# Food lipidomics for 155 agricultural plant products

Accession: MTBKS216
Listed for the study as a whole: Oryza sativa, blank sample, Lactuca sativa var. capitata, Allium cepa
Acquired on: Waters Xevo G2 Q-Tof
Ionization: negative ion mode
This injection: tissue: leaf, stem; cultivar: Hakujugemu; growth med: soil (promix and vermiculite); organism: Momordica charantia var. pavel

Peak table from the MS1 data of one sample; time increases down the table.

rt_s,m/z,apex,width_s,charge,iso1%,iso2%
507,734.4577,2.5e2,3,-,-,-
507,199.8021,6.2e2,3,-,-,-
507,694.4588,3.3e2,5,-,-,-
507,137.0063,2.0e2,2,-,-,-
508,692.4274,2.9e2,3,-,-,-
508,101.9304,2.8e2,2,-,-,-
508,187.9444,2.8e2,1,-,-,-
508,695.4616,4.5e2,2,-,-,-
509,121.0402,2.6e2,2,-,-,-
509,696.4662,4.2e2,1,-,-,-
509,939.5476,2.4e2,2,-,-,-
509,299.1970,6.1e2,3,-,-,-
509,698.4881,2.2e2,2,1,49,-
509,300.2003,2.2e2,2,-,-,-
510,142.8838,2.8e2,4,-,-,-
510,136.0493,2.7e2,1,-,-,-
510,692.4375,4.2e2,2,-,-,-
510,324.7143,2.1e2,4,-,-,-
510,144.8813,6.0e2,2,-,-,-
510,124.0523,2.4e2,3,-,-,-
511,754.4253,4.3e2,4,-,-,-
511,732.4490,4.0e2,3,1,32,-
511,869.5933,2.2e2,2,-,-,-
511,187.9414,2.0e2,2,-,-,-
511,159.9743,2.3e2,4,-,-,-
511,793.3720,2.2e2,1,-,-,-
512,691.4335,7.1e2,4,-,-,-
512,162.8392,2.3e2,4,-,-,-
512,136.0531,2.3e2,2,-,-,-
512,694.4623,4.6e2,2,-,-,-
512,696.4709,3.4e2,1,-,-,-
512,219.8485,2.8e2,3,-,-,-
512,673.4691,2.3e2,2,-,-,-
512,255.8197,2.3e2,2,-,-,-
512,199.8054,5.6e2,3,-,-,-
512,692.4466,4.6e2,3,-,-,-
512,102.9312,4.4e2,3,-,-,-
512,221.8450,4.1e2,3,-,-,-
513,320.7134,3.9e2,3,-,-,-
513,937.5314,4.8e2,3,-,-,-
513,219.8438,3.2e2,3,-,-,-
513,160.8429,2.4e2,2,-,-,-
513,101.9328,2.2e2,2,-,-,-
513,319.2189,2.3e2,1,-,-,-
513,187.9369,2.9e2,2,-,-,-
514,121.0367,4.0e2,3,-,-,-
514,320.7201,3.8e2,2,-,-,-
514,182.8400,2.2e2,2,-,-,-
514,938.5516,2.1e2,2,-,-,-
514,754.4302,3.6e2,2,-,-,-
514,672.4677,5.3e2,5,-,-,-
514,692.4292,4.6e2,1,-,-,-
514,322.7174,4.1e2,4,-,-,-
515,696.4735,3.5e2,4,-,-,-
515,732.4461,3.1e2,2,-,-,-
515,257.8162,2.5e2,2,-,-,-
515,868.6138,4.0e2,2,-,-,-
515,320.7166,3.1e2,2,-,-,-
516,697.4850,4.5e2,3,-,-,-
516,840.5720,3.4e2,2,-,-,-
516,817.6692,7.0e2,4,-,-,-
516,939.5347,3.3e2,2,-,-,-
516,952.5283,3.4e2,3,-,-,-
516,692.4375,3.6e2,4,-,-,-
517,243.8952,4.0e2,2,-,-,-
517,868.5947,2.5e2,1,-,-,-
517,754.4047,3.3e2,2,-,-,-
517,756.4474,2.9e2,4,-,-,-
517,673.4804,2.6e2,3,-,-,-
517,148.0504,2.8e2,3,-,-,-
518,221.8410,4.2e2,3,-,-,-
518,219.8460,2.7e2,3,-,-,-
518,134.0382,2.5e2,3,-,-,-
518,869.5979,2.1e2,3,-,-,-
518,789.4046,2.8e2,2,-,-,-
518,695.4644,7.2e2,12,1,46,-
518,818.6969,2.4e2,1,-,-,-
519,199.8054,5.1e2,5,-,-,-
519,137.0346,2.5e2,3,-,-,-
519,767.4115,2.7e2,1,-,-,-
519,758.4604,2.1e2,3,-,-,-
519,122.0361,2.1e2,1,-,-,-
519,696.4639,2.1e2,3,-,-,-
519,130.0371,3.2e2,2,-,-,-
520,754.4272,4.0e2,4,-,-,-
520,870.6097,3.2e2,2,-,-,-
520,124.0557,2.9e2,2,-,-,-
520,134.8966,2.3e2,2,-,-,-
520,157.0539,2.0e2,2,-,-,-
520,243.9007,2.0e2,1,-,-,-
520,299.2044,7.2e2,4,1,27,-
520,127.0466,2.5e2,2,-,-,-
521,121.0395,3.5e2,2,-,-,-
521,219.8434,2.7e2,2,-,-,-
521,257.8177,2.2e2,5,-,-,-
521,146.9667,3.8e2,2,-,-,-
522,199.8080,3.4e2,2,-,-,-
522,106.0389,2.5e2,2,-,-,-
522,732.4442,2.2e2,4,-,-,-
522,148.0531,3.8e2,2,-,-,-
